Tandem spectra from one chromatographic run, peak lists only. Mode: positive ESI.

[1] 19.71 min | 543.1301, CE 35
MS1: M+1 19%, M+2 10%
(381.1725 100.00%)
(397.0140 7.67%)

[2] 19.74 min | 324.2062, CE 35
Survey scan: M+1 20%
(268.2353 100.00%)

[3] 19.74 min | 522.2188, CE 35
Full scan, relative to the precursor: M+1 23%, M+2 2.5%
(165.0227 18.38%)
(181.9963 100.00%)
(325.0804 7.84%)

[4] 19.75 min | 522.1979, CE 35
(165.0190 16.48%)
(182.1029 100.00%)
(314.0582 7.05%)
(343.7393 6.31%)

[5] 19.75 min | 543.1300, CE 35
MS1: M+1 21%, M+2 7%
(381.2123 100.00%)
(397.0357 5.87%)

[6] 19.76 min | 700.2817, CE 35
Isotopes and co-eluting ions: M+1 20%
(528.7194 100.00%)

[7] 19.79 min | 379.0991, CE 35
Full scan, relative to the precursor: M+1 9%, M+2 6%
(201.1755 21.01%)
(237.8106 14.77%)
(266.2333 26.22%)
(289.0518 17.16%)
(305.2730 16.08%)
(319.0895 22.19%)
(346.2083 15.98%)
(351.2378 41.72%)
(361.2972 100.00%)
(362.2044 29.57%)

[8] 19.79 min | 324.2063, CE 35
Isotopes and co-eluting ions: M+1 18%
(268.1187 100.00%)

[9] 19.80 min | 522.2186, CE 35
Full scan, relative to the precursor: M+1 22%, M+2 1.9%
(165.0262 14.53%)
(182.0681 100.00%)
(342.9371 9.28%)
(504.4103 4.36%)

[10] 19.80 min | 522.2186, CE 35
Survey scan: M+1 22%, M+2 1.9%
(164.9343 7.38%)
(182.0973 100.00%)
(273.2075 7.12%)
(343.8406 4.75%)
(354.3699 6.91%)
(394.9224 6.73%)

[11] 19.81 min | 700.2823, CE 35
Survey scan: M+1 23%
(537.0595 35.38%)
(610.0560 100.00%)
(618.5545 43.99%)

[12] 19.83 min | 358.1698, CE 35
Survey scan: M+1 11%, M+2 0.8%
(163.0612 4.05%)
(179.9295 4.64%)
(289.0851 12.20%)
(294.0854 4.25%)
(324.7780 100.00%)
(342.2576 16.31%)
(342.9415 78.96%)

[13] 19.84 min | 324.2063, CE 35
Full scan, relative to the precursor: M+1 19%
(268.1296 100.00%)

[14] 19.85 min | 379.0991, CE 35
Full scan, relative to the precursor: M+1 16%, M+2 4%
(148.9377 11.46%)
(183.9591 17.15%)
(246.8908 15.75%)
(248.8986 10.02%)
(265.0858 15.78%)
(305.2567 40.01%)
(321.3248 33.01%)
(333.1815 65.82%)
(343.4238 12.99%)
(361.1331 100.00%)

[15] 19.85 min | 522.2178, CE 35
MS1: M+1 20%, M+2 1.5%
(165.0927 12.51%)
(182.0697 100.00%)
(508.5204 4.26%)

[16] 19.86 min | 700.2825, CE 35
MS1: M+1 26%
(360.2604 100.00%)

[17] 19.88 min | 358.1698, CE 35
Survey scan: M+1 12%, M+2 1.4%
(306.7231 7.68%)
(324.8717 93.46%)
(341.7256 8.33%)
(342.7978 100.00%)

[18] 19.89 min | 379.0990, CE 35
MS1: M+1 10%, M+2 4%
(233.9276 8.78%)
(235.8899 13.78%)
(288.9327 17.76%)
(338.2392 16.31%)
(361.1448 100.00%)
(362.1516 33.89%)

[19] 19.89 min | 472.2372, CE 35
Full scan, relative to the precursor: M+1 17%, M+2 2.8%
(264.2669 100.00%)
(347.1324 30.62%)
(428.7344 26.03%)
(454.3051 28.15%)

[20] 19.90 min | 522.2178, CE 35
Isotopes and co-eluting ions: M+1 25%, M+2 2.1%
(165.0573 13.84%)
(182.0791 100.00%)
(395.0762 30.88%)

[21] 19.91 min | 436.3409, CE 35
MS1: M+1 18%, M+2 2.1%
(149.0760 4.51%)
(391.1551 100.00%)

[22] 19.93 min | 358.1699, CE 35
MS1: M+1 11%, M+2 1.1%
(162.9602 4.09%)
(180.1097 4.44%)
(288.9502 17.21%)
(294.2222 4.46%)
(306.7195 14.23%)
(324.9112 100.00%)
(342.2055 17.36%)
(342.8880 70.85%)
(351.2426 4.27%)

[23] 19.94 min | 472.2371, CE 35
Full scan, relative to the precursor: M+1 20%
(264.0860 100.00%)
(381.5215 47.75%)

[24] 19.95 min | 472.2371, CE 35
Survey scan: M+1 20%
(289.0426 66.55%)
(345.9637 37.28%)
(428.2500 62.30%)
(432.7531 37.57%)
(456.8226 100.00%)

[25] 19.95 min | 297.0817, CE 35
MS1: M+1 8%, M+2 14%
(281.1719 100.00%)

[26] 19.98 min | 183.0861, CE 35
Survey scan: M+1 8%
(129.0017 12.26%)
(141.9316 12.19%)
(147.0317 66.02%)
(164.9483 100.00%)

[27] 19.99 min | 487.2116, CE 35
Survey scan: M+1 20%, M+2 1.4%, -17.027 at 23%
(341.1568 15.78%)
(379.1626 14.34%)
(397.0920 100.00%)
(400.6906 17.21%)
(469.1728 28.88%)

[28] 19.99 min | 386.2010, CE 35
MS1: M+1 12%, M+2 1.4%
(206.2615 44.70%)
(270.2518 36.74%)
(282.1750 39.43%)
(295.2709 100.00%)
(325.9550 36.69%)
(329.9644 52.49%)
(340.2668 34.13%)
(366.0788 31.52%)
(368.2691 44.60%)
(369.2177 52.49%)

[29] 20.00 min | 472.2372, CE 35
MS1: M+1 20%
(208.8513 42.19%)
(264.1897 100.00%)
(274.2857 34.20%)
(342.8918 36.91%)
(369.3524 36.94%)
(400.1819 23.75%)

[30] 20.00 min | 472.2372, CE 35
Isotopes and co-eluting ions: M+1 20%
(294.0802 100.00%)
(304.7590 32.59%)
(311.9996 30.08%)
(369.9928 35.08%)
(382.8508 47.66%)

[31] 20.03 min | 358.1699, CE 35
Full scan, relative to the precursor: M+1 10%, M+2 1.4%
(114.8680 4.50%)
(208.8547 4.84%)
(294.9556 100.00%)
(340.6643 58.74%)

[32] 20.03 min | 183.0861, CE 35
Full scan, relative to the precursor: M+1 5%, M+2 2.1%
(128.9461 10.99%)
(141.8637 11.38%)
(146.9491 58.64%)
(165.0129 100.00%)

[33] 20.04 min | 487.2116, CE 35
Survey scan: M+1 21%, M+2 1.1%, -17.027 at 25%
(317.1016 19.47%)
(390.4063 21.00%)
(396.9894 100.00%)

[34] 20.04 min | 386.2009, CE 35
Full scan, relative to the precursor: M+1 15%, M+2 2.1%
(285.8082 52.10%)
(295.1657 90.43%)
(296.0020 80.81%)
(340.3817 90.09%)
(368.3543 100.00%)
(369.0326 71.34%)

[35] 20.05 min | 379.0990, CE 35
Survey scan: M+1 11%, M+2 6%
(163.1794 8.68%)
(201.0152 100.00%)
(219.1365 76.27%)
(249.2781 43.43%)
(261.1190 9.53%)
(319.1669 8.69%)
(335.1889 8.69%)
(353.4313 10.43%)
(363.0602 75.29%)

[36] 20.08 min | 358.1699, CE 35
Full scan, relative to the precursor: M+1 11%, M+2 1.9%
(115.0404 5.11%)
(208.9882 11.01%)
(258.0281 5.42%)
(258.7703 38.18%)
(295.0593 100.00%)
(339.9250 11.62%)
(340.8725 99.27%)

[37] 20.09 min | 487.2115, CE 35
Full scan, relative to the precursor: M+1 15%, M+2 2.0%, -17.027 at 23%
(251.0443 15.69%)
(264.0906 26.03%)
(316.1252 15.67%)
(397.0714 100.00%)
(473.5621 12.79%)

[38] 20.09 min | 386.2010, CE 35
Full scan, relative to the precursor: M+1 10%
(188.9772 48.80%)
(260.0173 33.35%)
(281.8127 53.91%)
(294.9657 38.26%)
(297.9406 35.94%)
(339.7119 53.86%)
(340.6827 36.08%)
(341.7638 92.53%)
(344.3564 43.73%)
(366.0637 100.00%)

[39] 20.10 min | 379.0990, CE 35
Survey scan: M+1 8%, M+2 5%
(200.9930 78.76%)
(219.0914 56.15%)
(249.2567 15.25%)
(290.2169 18.76%)
(291.1677 18.80%)
(320.8900 18.71%)
(337.0724 16.14%)
(338.9103 16.88%)
(358.4446 15.44%)
(363.0927 100.00%)

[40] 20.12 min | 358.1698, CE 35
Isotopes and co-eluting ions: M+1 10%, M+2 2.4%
(114.9771 5.67%)
(149.9714 4.89%)
(208.9202 9.33%)
(258.8058 35.23%)
(295.0481 100.00%)
(340.1854 11.41%)
(340.8343 85.89%)

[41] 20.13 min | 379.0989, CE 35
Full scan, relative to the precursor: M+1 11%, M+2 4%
(200.8977 52.15%)
(259.0938 10.75%)
(261.2214 10.56%)
(262.0328 9.59%)
(271.8823 13.45%)
(299.7249 18.29%)
(333.1703 12.63%)
(363.1246 100.00%)

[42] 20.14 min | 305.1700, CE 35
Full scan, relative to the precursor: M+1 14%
(130.0242 41.36%)
(182.1295 9.10%)
(189.0878 100.00%)
(200.0715 11.60%)
(210.1415 4.99%)
(228.1505 7.92%)
(245.1486 4.93%)
(246.1891 6.64%)
(259.1024 4.25%)
(287.2811 8.10%)

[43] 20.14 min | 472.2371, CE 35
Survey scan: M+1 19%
(207.1384 39.31%)
(294.0597 100.00%)
(326.9467 96.53%)
(378.1959 62.11%)

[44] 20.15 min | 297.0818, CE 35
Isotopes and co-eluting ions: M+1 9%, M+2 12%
(279.0996 6.09%)
(281.1249 100.00%)

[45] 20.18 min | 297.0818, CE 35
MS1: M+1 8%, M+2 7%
(279.1744 5.48%)
(281.1672 100.00%)

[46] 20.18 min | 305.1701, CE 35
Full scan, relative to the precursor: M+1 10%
(129.9594 42.38%)
(182.0105 8.12%)
(189.1715 100.00%)
(199.9763 18.68%)
(210.0729 5.08%)
(228.1253 8.00%)
(246.1729 7.70%)
(259.0178 5.28%)
(287.1991 12.08%)

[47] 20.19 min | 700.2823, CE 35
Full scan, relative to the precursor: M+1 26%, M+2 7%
(610.0664 100.00%)

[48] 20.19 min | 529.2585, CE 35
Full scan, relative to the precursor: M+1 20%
(279.0159 12.98%)
(367.3304 5.47%)
(383.4726 8.25%)
(395.1935 100.00%)
(511.2717 19.09%)

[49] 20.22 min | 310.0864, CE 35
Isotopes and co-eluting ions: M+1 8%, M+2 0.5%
(163.9651 25.54%)
(180.9603 100.00%)
(235.0176 15.99%)
(292.1295 6.12%)

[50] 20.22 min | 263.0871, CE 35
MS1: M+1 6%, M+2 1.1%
(147.0767 6.40%)
(217.1605 4.36%)
(227.0858 18.84%)
(228.0234 71.44%)
(245.0031 100.00%)
(245.9615 43.97%)

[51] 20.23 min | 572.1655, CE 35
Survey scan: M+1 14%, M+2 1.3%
(310.0723 100.00%)
(553.2728 5.04%)

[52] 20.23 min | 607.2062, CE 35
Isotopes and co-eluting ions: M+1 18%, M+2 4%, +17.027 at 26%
(263.1736 83.84%)
(285.0108 100.00%)
(325.1711 65.38%)
(415.4700 37.70%)
(426.1207 16.33%)
(474.6787 42.77%)
(478.4249 18.02%)
(517.3964 24.61%)
(553.1262 31.18%)
(589.2482 44.14%)

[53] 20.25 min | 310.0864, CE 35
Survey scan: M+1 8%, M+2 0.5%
(163.9722 24.90%)
(180.9740 100.00%)
(235.0099 14.78%)
(292.1254 5.34%)

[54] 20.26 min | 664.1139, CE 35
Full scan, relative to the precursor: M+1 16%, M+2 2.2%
(232.1182 4.89%)
(524.2111 81.35%)
(542.0660 100.00%)

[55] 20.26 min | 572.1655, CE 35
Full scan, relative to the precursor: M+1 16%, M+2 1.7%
(234.9980 4.82%)
(310.1157 100.00%)
(553.3372 4.43%)

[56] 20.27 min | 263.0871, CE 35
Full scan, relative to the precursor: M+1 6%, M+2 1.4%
(147.0181 6.49%)
(217.1117 4.47%)
(227.1805 20.95%)
(228.0008 63.48%)
(245.0486 100.00%)
(246.0876 41.24%)

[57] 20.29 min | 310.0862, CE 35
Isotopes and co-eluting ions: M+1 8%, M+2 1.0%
(163.9367 25.10%)
(180.9333 100.00%)
(234.9877 16.06%)
(292.1198 5.64%)

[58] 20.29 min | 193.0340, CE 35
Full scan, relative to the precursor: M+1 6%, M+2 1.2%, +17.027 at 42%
(146.9504 6.60%)
(174.8650 100.00%)

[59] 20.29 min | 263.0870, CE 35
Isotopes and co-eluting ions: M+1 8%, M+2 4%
(147.0677 5.47%)
(217.0416 4.41%)
(227.1388 20.65%)
(228.0482 62.74%)
(245.0447 100.00%)
(245.9716 38.28%)

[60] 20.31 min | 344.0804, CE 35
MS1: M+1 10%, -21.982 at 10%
(151.9817 92.38%)
(169.0173 8.64%)
(182.0652 100.00%)
(280.0449 5.39%)
(298.1994 4.93%)
(309.2620 4.96%)
(313.2612 6.03%)
(325.2252 13.44%)
(326.2096 28.42%)
(327.1650 10.20%)

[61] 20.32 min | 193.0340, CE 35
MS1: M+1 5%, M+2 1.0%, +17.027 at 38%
(146.9282 7.01%)
(174.8575 100.00%)

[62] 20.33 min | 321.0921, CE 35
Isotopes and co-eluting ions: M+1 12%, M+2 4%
(285.0420 13.26%)
(285.9623 18.32%)
(303.0239 100.00%)
(303.9527 18.13%)

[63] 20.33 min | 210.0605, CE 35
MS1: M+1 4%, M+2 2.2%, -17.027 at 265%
(174.9542 6.33%)
(192.8944 100.00%)

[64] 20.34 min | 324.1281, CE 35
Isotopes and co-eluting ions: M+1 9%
(132.0285 21.95%)
(268.1480 100.00%)

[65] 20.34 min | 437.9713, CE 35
(394.0089 100.00%)

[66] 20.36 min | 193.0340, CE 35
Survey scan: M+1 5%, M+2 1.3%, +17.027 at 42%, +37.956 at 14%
(146.9174 7.09%)
(174.8724 100.00%)

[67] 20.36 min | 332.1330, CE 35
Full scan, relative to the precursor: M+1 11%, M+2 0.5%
(152.0141 6.84%)
(169.9862 8.48%)
(314.1599 100.00%)

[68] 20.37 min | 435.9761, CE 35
(393.9854 100.00%)

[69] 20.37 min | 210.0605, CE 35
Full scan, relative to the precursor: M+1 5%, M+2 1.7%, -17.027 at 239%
(174.9886 6.58%)
(192.8405 100.00%)

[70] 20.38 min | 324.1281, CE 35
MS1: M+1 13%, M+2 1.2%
(131.9562 20.00%)
(268.1647 100.00%)

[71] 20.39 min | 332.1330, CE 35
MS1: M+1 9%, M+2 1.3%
(152.0515 6.87%)
(170.0186 8.55%)
(314.1530 100.00%)

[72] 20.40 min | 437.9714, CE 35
(393.9951 100.00%)
(418.9987 4.10%)

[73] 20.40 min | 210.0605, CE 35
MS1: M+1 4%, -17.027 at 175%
(174.9609 6.84%)
(192.8884 100.00%)

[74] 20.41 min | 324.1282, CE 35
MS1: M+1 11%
(132.0091 17.07%)
(268.1395 100.00%)

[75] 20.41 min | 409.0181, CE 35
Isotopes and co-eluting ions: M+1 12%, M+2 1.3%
(319.0585 12.98%)
(347.0358 8.78%)
(363.0275 7.68%)
(391.0405 100.00%)

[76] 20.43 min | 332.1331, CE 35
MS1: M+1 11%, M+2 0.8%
(152.0082 7.29%)
(170.1003 8.33%)
(314.1998 100.00%)

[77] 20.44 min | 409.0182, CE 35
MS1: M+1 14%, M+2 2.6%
(319.0204 12.76%)
(346.9583 7.53%)
(363.0525 6.84%)
(390.9971 100.00%)

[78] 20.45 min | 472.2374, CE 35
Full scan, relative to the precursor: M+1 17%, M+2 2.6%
(264.1678 22.35%)
(273.9960 39.36%)
(388.3742 8.80%)
(435.9883 9.57%)
(454.2112 100.00%)

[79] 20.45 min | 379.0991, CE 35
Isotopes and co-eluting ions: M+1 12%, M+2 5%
(216.9731 6.65%)
(247.1905 33.37%)
(256.1310 10.00%)
(259.0661 9.20%)
(288.9311 8.37%)
(306.0279 9.19%)
(323.1611 10.88%)
(360.9783 100.00%)
(363.2026 10.03%)

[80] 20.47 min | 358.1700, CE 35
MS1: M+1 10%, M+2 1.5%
(114.8740 5.25%)
(208.9746 15.64%)
(229.2079 13.76%)
(258.8383 31.01%)
(294.8895 100.00%)
(339.2106 4.18%)
(340.3215 43.21%)
(341.0045 49.63%)

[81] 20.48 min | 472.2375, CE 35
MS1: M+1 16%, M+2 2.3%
(237.9926 7.14%)
(263.9556 29.32%)
(274.1041 94.48%)
(294.7049 6.05%)
(340.2820 5.55%)
(357.2513 6.10%)
(398.6952 6.62%)
(436.2330 11.59%)
(438.4579 8.07%)
(454.2296 100.00%)

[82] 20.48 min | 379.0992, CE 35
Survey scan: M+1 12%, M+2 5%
(180.8757 26.86%)
(247.0045 67.43%)
(304.2697 18.88%)
(313.8883 25.98%)
(316.3492 10.99%)
(331.0577 23.80%)
(343.0856 12.95%)
(351.4356 24.87%)
(360.2132 68.46%)
(360.9726 100.00%)

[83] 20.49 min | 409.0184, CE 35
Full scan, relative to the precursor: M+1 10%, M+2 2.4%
(319.0729 12.35%)
(347.0242 9.50%)
(363.0208 6.76%)
(391.0959 100.00%)

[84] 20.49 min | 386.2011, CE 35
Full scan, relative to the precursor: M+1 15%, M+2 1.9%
(114.8871 32.57%)
(182.2316 98.10%)
(194.2182 34.30%)
(283.3508 20.34%)
(289.8005 28.15%)
(295.0180 100.00%)
(310.9487 36.43%)
(327.0142 20.15%)
(340.6654 24.05%)
(369.1629 18.07%)

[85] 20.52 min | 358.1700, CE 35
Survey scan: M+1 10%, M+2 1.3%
(208.8736 13.07%)
(229.2269 5.70%)
(258.7720 34.55%)
(294.9425 100.00%)
(339.7867 7.53%)
(340.6972 59.91%)

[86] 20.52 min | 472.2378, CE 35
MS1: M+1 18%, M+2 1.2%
(220.9024 9.28%)
(238.1515 8.40%)
(264.1217 34.74%)
(274.0843 44.92%)
(295.0199 20.72%)
(388.2774 5.32%)
(410.2571 6.64%)
(426.0641 12.38%)
(436.3889 5.31%)
(454.1798 100.00%)

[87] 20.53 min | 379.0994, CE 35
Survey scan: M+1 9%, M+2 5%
(152.8050 9.39%)
(202.9301 10.89%)
(247.0292 11.50%)
(314.1118 25.83%)
(317.3318 10.07%)
(331.1581 35.11%)
(332.3807 16.75%)
(334.3622 8.88%)
(361.1610 100.00%)
(362.3342 14.07%)

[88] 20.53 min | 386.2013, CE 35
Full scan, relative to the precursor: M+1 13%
(114.8966 15.06%)
(164.9907 13.06%)
(182.0557 41.80%)
(224.1277 30.08%)
(258.8960 59.91%)
(281.1222 17.24%)
(286.9047 25.78%)
(294.8915 100.00%)
(359.2848 15.05%)
(368.0687 35.40%)

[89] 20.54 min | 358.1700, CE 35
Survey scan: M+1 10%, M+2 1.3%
(213.1418 9.89%)
(245.2230 5.67%)
(270.1057 6.07%)
(289.2228 8.07%)
(294.1965 17.60%)
(296.2013 5.29%)
(297.0854 6.20%)
(324.8306 100.00%)
(342.3015 35.45%)
(342.9595 60.74%)

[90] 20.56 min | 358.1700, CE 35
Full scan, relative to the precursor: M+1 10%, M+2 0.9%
(114.9224 5.40%)
(208.8085 11.23%)
(229.1501 5.60%)
(258.2422 5.66%)
(258.9160 28.86%)
(294.2576 16.80%)
(294.9914 100.00%)
(340.1832 32.67%)
(340.8342 53.56%)

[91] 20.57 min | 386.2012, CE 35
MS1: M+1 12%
(114.9232 45.78%)
(182.2100 71.68%)
(225.2647 16.16%)
(259.0481 49.51%)
(293.9310 17.50%)
(294.8739 100.00%)
(304.1440 17.40%)
(340.8821 22.34%)
(368.3239 32.25%)
(369.3808 27.27%)

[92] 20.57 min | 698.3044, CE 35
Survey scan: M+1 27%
(490.0488 25.05%)
(497.8576 100.00%)
(600.2899 25.10%)
(680.1635 44.63%)

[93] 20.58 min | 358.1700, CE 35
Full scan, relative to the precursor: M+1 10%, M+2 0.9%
(147.9526 10.66%)
(198.0172 10.64%)
(294.1741 29.74%)
(296.9679 20.47%)
(306.8865 13.65%)
(324.1697 20.34%)
(324.9063 100.00%)
(341.3789 13.43%)
(342.1700 53.08%)
(342.9989 99.02%)

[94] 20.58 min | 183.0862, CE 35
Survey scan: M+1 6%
(128.9877 10.02%)
(141.9199 8.32%)
(146.9412 61.04%)
(164.9480 100.00%)

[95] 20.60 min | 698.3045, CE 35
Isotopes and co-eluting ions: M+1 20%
(332.0848 100.00%)
(562.8406 90.92%)
(593.5986 75.88%)
(601.5163 98.58%)
(621.5051 68.31%)

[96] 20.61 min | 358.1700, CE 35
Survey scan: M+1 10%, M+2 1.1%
(253.9656 6.28%)
(270.2094 5.08%)
(271.3093 6.30%)
(288.9312 7.12%)
(294.1404 22.00%)
(297.0720 16.75%)
(306.9717 12.19%)
(325.0543 73.93%)
(342.3031 26.37%)
(342.9224 100.00%)

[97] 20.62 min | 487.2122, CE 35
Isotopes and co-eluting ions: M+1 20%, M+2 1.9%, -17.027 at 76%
(147.0966 76.76%)
(279.0055 77.54%)
(305.0437 68.99%)
(324.3656 61.47%)
(358.1351 100.00%)

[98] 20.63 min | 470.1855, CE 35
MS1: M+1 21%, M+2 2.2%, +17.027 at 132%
(235.0138 47.92%)
(341.1830 27.54%)
(373.3825 22.42%)
(408.3073 19.89%)
(442.1455 27.49%)
(460.9446 100.00%)

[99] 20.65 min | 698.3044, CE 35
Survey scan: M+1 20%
(449.0654 70.56%)
(528.5954 100.00%)
(652.3618 29.71%)

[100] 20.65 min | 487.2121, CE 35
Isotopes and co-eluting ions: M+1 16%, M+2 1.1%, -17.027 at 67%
(147.0215 32.42%)
(288.8206 74.27%)
(355.0497 32.32%)
(394.9358 38.94%)
(468.8284 100.00%)

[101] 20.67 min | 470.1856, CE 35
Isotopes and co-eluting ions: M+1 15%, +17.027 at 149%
(181.2246 56.35%)
(198.9588 31.23%)
(274.0122 21.97%)
(337.7266 25.05%)
(340.9324 100.00%)
(389.2780 28.17%)
(423.9488 40.65%)
(451.9770 65.72%)

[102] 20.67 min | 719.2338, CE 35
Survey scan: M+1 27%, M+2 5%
(502.3900 74.85%)
(509.1345 68.41%)
(614.6916 100.00%)
(673.5839 62.45%)

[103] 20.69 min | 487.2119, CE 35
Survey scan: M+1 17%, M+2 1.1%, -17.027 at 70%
(146.8789 47.36%)
(243.1458 61.87%)
(276.9319 71.48%)
(381.7762 71.39%)
(397.0168 47.71%)
(439.2356 85.69%)
(450.9825 100.00%)
(463.4828 71.39%)
(468.3344 57.08%)
(469.1309 42.72%)

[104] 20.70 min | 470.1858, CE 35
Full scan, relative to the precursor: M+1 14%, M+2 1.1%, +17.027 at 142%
(259.8406 17.66%)
(266.2253 18.71%)
(290.2248 13.37%)
(322.9701 33.30%)
(326.1031 21.39%)
(405.1591 100.00%)
(426.1480 17.38%)
(434.0302 28.00%)
(452.2341 57.47%)
(460.7392 21.40%)

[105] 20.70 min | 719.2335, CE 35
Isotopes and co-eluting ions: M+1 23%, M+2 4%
(527.2394 100.00%)

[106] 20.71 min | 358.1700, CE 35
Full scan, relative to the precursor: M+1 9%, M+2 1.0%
(210.1703 9.13%)
(215.0469 9.02%)
(260.1995 10.73%)
(295.0946 57.28%)
(296.0916 100.00%)
(312.6906 10.30%)
(315.3126 8.60%)
(339.6885 9.46%)
(341.3433 34.13%)
(341.9946 49.37%)

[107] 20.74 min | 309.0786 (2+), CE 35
(129.9276 93.60%)
(244.6909 32.25%)
(271.6220 33.45%)
(277.5892 47.22%)
(299.8926 22.22%)
(300.6718 71.14%)
(359.0978 100.00%)
(413.1935 15.97%)
(488.1496 65.67%)
(542.2091 15.88%)

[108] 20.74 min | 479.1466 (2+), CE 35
(309.0678 100.00%)
(453.4000 9.19%)
(617.3672 4.52%)

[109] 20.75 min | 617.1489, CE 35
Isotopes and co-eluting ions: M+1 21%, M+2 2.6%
(359.1923 71.68%)
(470.2770 5.26%)
(488.2231 100.00%)
(599.2836 19.37%)

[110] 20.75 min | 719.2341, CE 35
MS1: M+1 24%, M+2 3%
(527.1858 88.57%)
(551.3035 47.51%)
(569.6370 100.00%)

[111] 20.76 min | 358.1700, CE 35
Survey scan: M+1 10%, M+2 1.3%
(212.9575 67.53%)
(214.9637 68.46%)
(239.0085 37.18%)
(265.9014 17.88%)
(295.1407 71.09%)
(295.9666 100.00%)
(317.9534 18.91%)
(340.7670 63.57%)
(342.1246 38.09%)
(349.6566 20.68%)

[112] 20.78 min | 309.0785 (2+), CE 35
(130.0040 97.02%)
(244.5840 29.91%)
(271.5819 36.35%)
(277.6174 50.39%)
(299.8375 19.47%)
(300.6165 79.88%)
(359.0858 100.00%)
(413.1626 13.38%)
(488.1312 70.75%)
(542.1834 14.78%)

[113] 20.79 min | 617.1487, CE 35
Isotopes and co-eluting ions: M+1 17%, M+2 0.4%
(359.1946 69.53%)
(470.1930 4.27%)
(488.1865 100.00%)
(599.3290 19.84%)

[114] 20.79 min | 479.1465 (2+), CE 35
(308.5781 16.13%)
(309.2159 100.00%)
(617.4344 6.20%)

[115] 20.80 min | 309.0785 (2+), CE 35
(129.9524 95.17%)
(244.7918 36.47%)
(271.5911 30.44%)
(277.6172 48.05%)
(300.5651 82.91%)
(301.2437 14.09%)
(359.0934 100.00%)
(413.1530 13.65%)
(488.1426 68.26%)
(542.1349 16.33%)

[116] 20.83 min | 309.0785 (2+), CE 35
(129.9271 94.97%)
(244.5870 29.91%)
(271.6108 34.69%)
(277.5624 42.36%)
(300.4712 96.44%)
(357.1776 10.91%)
(359.0798 100.00%)
(413.1539 11.51%)
(488.2053 65.09%)
(542.2700 14.87%)

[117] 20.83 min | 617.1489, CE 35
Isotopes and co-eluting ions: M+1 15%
(359.1624 72.85%)
(470.2599 6.33%)
(488.1312 100.00%)
(599.2869 20.63%)

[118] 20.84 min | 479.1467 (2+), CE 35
(309.0178 100.00%)

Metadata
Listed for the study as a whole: Petroselinum crispum, blank sample
Acquired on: LTQ-FT (Thermo Fisher Scientific)
This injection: cultivar: Paramount; treatment: cultivation shelf grown, 34S labeled; organism: Petroselinum crispum; tissue: root
Data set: LC-MS analysis of parsley
